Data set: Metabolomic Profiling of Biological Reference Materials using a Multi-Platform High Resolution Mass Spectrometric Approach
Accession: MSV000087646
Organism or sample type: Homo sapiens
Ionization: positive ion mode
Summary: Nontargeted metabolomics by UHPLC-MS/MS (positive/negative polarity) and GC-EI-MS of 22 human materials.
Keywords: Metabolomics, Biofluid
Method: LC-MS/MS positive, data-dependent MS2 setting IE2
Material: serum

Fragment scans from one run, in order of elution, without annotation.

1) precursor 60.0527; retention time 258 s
peak	m/z	интенсивность
1	54.0059	2
2	60.0527	100

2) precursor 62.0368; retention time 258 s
peak	m/z	интенсивность
1	51.7442	4
2	52.9385	4
3	55.9496	4
4	62.0368	100

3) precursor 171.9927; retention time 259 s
peak	m/z	интенсивность
1	70.0651	100
2	112.0868	74

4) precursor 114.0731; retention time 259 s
peak	m/z	интенсивность
1	72.9371	100
2	90.9476	65
3	91.0572	13
4	108.9582	17

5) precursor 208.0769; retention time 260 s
peak	m/z	интенсивность
1	106.0231	100
2	148.0448	58
3	165.0715	5
4	170.1027	5
5	208.0770	83

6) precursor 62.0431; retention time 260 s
peak	m/z	интенсивность
1	58.8618	3
2	62.0432	100

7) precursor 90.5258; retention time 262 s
peak	m/z	интенсивность
1	71.9292	8
2	72.0807	22
3	72.9371	100
4	73.0468	22
5	79.0209	7

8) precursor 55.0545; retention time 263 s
peak	m/z	интенсивность
1	51.0232	2
2	53.0025	16
3	53.0137	2
4	53.0389	36
5	55.0545	100

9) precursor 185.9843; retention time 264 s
peak	m/z	интенсивность
1	72.9216	28
2	85.0286	71
3	107.0479	27
4	114.0550	62
5	126.0548	100
6	131.9744	36
7	142.0171	41
8	160.0278	56
9	162.0914	30

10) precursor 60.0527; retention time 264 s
peak	m/z	интенсивность
1	54.0058	1
2	60.0527	100

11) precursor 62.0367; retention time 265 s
peak	m/z	интенсивность
1	60.0943	4
2	62.0369	100

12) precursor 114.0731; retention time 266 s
peak	m/z	интенсивность
1	72.9370	100
2	73.0467	4
3	90.9475	66
4	91.0572	16
5	108.9581	17

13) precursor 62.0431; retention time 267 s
peak	m/z	интенсивность
1	53.6716	3
2	59.5214	3
3	59.8836	3
4	62.0432	100

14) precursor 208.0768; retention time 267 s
peak	m/z	интенсивность
1	106.0231	100
2	148.0448	54
3	165.0710	6
4	191.0504	5
5	208.0772	87

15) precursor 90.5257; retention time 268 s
peak	m/z	интенсивность
1	65.0386	5
2	71.9293	9
3	72.0808	19
4	72.9371	100
5	73.0467	21
6	79.0208	6

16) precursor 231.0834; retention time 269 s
peak	m/z	интенсивность
1	62.9950	2
2	83.0865	3
3	127.0865	4
4	140.9996	4
5	146.9577	3
6	159.0099	10
7	160.9896	9
8	178.9998	5
9	189.8827	3
10	201.0708	4
11	205.1842	3
12	213.0206	12
13	223.9805	3
14	231.0834	100

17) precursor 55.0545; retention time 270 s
peak	m/z	интенсивность
1	51.0232	2
2	53.0025	17
3	53.0389	35
4	55.0545	100

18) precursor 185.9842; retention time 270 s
peak	m/z	интенсивность
1	55.9347	43
2	85.0282	39
3	104.9049	35
4	114.0548	100
5	126.0545	86
6	160.0285	40

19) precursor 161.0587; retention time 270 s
peak	m/z	интенсивность
1	70.9580	3
2	72.9371	4
3	73.0632	4
4	90.9476	5
5	113.9638	4
6	114.9662	4
7	114.9839	4
8	119.0369	58
9	125.0822	4
10	131.9743	2
11	132.9691	3
12	133.0647	5
13	133.1005	3
14	144.0321	3
15	150.9795	5
16	161.0586	100

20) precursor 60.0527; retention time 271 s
peak	m/z	интенсивность
1	54.0058	1
2	60.0527	100

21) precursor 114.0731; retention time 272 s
peak	m/z	интенсивность
1	72.9370	100
2	73.0467	5
3	90.9475	65
4	91.0572	19
5	108.9581	18

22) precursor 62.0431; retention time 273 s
peak	m/z	интенсивность
1	50.5744	4
2	62.0432	100

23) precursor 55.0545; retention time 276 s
peak	m/z	интенсивность
1	53.0025	17
2	53.0389	40
3	55.0545	100

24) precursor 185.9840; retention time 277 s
peak	m/z	интенсивность
1	56.9473	36
2	84.0443	50
3	85.0284	54
4	113.9639	54
5	114.0548	100
6	126.0548	78
7	128.8331	44
8	168.0491	53

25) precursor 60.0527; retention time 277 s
peak	m/z	интенсивность
1	59.9307	1
2	60.0446	53
3	60.0527	100
4	60.0810	53

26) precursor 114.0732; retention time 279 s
peak	m/z	интенсивность
1	72.9371	100
2	90.9476	67
3	91.0573	15
4	108.9582	15

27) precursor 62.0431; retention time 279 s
peak	m/z	интенсивность
1	56.8814	4
2	62.0432	100

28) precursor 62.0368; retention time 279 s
peak	m/z	интенсивность
1	59.5214	8
2	60.2048	5
3	62.0368	100

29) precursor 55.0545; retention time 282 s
peak	m/z	интенсивность
1	51.0233	3
2	53.0025	17
3	53.0389	35
4	55.0545	100

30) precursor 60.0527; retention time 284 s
peak	m/z	интенсивность
1	59.9304	1
2	60.0446	57
3	60.0527	100
4	60.0809	55

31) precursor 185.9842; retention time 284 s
peak	m/z	интенсивность
1	57.9470	37
2	58.9441	29
3	85.0282	97
4	90.9473	48
5	113.9636	84
6	114.0547	85
7	126.0548	100

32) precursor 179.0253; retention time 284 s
peak	m/z	интенсивность
1	55.9346	100
2	57.0336	36
3	74.9261	51
4	79.0542	49
5	105.0694	77
6	107.0851	62
7	132.9687	62
8	137.0597	55
9	147.0502	74
10	150.9810	52
11	177.0332	50

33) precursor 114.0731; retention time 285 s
peak	m/z	интенсивность
1	72.9370	100
2	90.9475	65
3	91.0572	15
4	108.9581	16

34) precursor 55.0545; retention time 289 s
peak	m/z	интенсивность
1	51.0232	2
2	53.0025	17
3	53.0389	36
4	55.0545	100

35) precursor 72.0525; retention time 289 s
peak	m/z	интенсивность
1	54.0422	7
2	55.0545	100
3	57.0575	34
4	72.0525	11

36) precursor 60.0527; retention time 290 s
peak	m/z	интенсивность
1	60.0446	67
2	60.0527	100
3	60.0809	67

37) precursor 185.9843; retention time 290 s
peak	m/z	интенсивность
1	85.0284	82
2	114.0549	100
3	126.0548	64

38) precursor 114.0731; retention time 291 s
peak	m/z	интенсивность
1	72.9370	100
2	90.9475	64
3	91.0572	16
4	108.9581	17

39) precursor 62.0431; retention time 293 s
peak	m/z	интенсивность
1	55.4908	3
2	62.0432	100

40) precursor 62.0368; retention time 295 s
peak	m/z	интенсивность
1	53.9893	4
2	62.0368	100

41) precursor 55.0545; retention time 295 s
peak	m/z	интенсивность
1	53.0025	20
2	53.0389	37
3	55.0545	100

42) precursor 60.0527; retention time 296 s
peak	m/z	интенсивность
1	54.0060	1
2	60.0527	100

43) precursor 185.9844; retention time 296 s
peak	m/z	интенсивность
1	68.9824	30
2	85.0283	45
3	114.0548	87
4	126.0546	100
5	128.0702	56
6	131.9741	46
7	158.0809	38

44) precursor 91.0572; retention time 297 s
peak	m/z	интенсивность
1	72.9370	100
2	73.0467	12
3	91.0579	46

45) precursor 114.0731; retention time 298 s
peak	m/z	интенсивность
1	72.9370	100
2	90.9475	65
3	91.0572	13
4	108.9581	17

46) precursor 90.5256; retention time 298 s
peak	m/z	интенсивность
1	71.9293	11
2	72.0807	15
3	72.9371	100
4	73.0467	19

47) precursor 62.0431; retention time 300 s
peak	m/z	интенсивность
1	50.8695	3
2	56.9844	4
3	60.5305	4
4	62.0432	100

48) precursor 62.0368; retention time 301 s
peak	m/z	интенсивность
1	53.7077	5
2	59.5210	8
3	62.0368	100

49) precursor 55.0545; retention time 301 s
peak	m/z	интенсивность
1	51.0233	2
2	53.0025	19
3	53.0389	41
4	55.0545	100

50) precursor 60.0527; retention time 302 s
peak	m/z	интенсивность
1	54.0058	1
2	60.0527	100

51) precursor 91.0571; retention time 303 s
peak	m/z	интенсивность
1	72.9370	100
2	73.0467	24
3	79.0208	6
4	91.0579	86

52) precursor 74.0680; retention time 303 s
peak	m/z	интенсивность
1	54.0422	4
2	55.9347	5
3	56.0578	100
4	57.0337	5
5	74.0680	30

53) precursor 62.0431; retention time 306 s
peak	m/z	интенсивность
1	50.7552	4
2	59.5214	5
3	62.0432	100

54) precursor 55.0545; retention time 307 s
peak	m/z	интенсивность
1	53.0025	15
2	53.0389	39
3	55.0545	100

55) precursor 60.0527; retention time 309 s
peak	m/z	интенсивность
1	54.0057	1
2	60.0527	100

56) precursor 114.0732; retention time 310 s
peak	m/z	интенсивность
1	72.9370	100
2	73.0467	5
3	90.9475	66
4	91.0572	20
5	108.9581	17

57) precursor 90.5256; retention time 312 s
peak	m/z	интенсивность
1	55.9346	4
2	65.0386	4
3	71.9292	7
4	72.0807	21
5	72.9370	100
6	73.0467	22
7	79.0208	5
8	81.0002	4

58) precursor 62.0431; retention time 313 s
peak	m/z	интенсивность
1	55.0538	4
2	55.2796	3
3	59.5580	3
4	62.0432	100

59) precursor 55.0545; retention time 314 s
peak	m/z	интенсивность
1	53.0025	16
2	53.0389	35
3	55.0545	100

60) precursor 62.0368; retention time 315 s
peak	m/z	интенсивность
1	56.1389	4
2	59.4119	5
3	59.8767	5
4	62.0368	100
